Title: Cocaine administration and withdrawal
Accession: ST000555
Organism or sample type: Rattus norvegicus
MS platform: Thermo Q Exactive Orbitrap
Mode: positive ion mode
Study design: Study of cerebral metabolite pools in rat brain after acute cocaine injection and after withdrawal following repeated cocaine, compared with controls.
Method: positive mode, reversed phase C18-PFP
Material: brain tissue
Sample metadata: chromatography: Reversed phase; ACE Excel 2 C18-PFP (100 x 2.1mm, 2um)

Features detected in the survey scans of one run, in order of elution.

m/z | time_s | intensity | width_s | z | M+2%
740.2 | 189 | 4.5e4 | 5 | - | -
849.3 | 189 | 3.4e4 | 4 | - | -
506.4 | 189 | 3.3e4 | 5 | - | -
694.8 | 189 | 1.5e5 | 2 | 1 | -
502.3 | 189 | 7.1e4 | 2 | - | -
768.2 | 189 | 5.1e4 | 2 | - | -
900.9 | 189 | 5.1e4 | 2 | - | -
773.9 | 189 | 4.3e4 | 4 | - | -
680.0 | 189 | 4.0e4 | 4 | - | -
791.0 | 189 | 4.0e4 | 2 | - | -
293.2 | 189 | 3.8e4 | 3 | - | -
722.3 | 189 | 3.4e4 | 4 | - | -
792.2 | 189 | 3.4e4 | 7 | - | -
925.8 | 189 | 6.8e4 | 2 | - | -
930.8 | 189 | 5.7e4 | 4 | - | -
717.6 | 189 | 4.6e4 | 3 | - | -
963.2 | 189 | 4.0e4 | 4 | - | -
172.2 | 189 | 3.9e4 | 15 | - | -
776.9 | 189 | 3.8e4 | 5 | - | -
711.9 | 189 | 3.3e4 | 12 | - | -
808.0 | 189 | 3.2e4 | 5 | - | -
96.1 | 190 | 1.4e5 | 2 | - | -
715.6 | 190 | 9.6e4 | 2 | - | -
540.3 | 190 | 8.0e4 | 3 | 1 | -
249.2 | 190 | 7.4e4 | 4 | - | -
755.1 | 190 | 5.9e4 | 3 | - | -
943.4 | 190 | 5.2e4 | 3 | 1 | -
958.9 | 190 | 4.7e4 | 3 | - | -
594.4 | 190 | 4.5e4 | 3 | - | -
905.8 | 190 | 4.5e4 | 3 | - | -
935.5 | 190 | 3.4e4 | 2 | - | -
767.2 | 190 | 3.3e4 | 5 | - | -
728.7 | 190 | 6.4e4 | 4 | - | -
724.8 | 190 | 4.0e4 | 6 | - | -
770.1 | 191 | 5.0e4 | 5 | - | -
769.1 | 191 | 5.0e4 | 3 | - | -
769.6 | 191 | 9.1e4 | 3 | - | -
736.5 | 191 | 7.9e4 | 2 | 1 | -
961.8 | 191 | 4.4e4 | 4 | - | -
359.3 | 191 | 4.1e4 | 2 | - | -
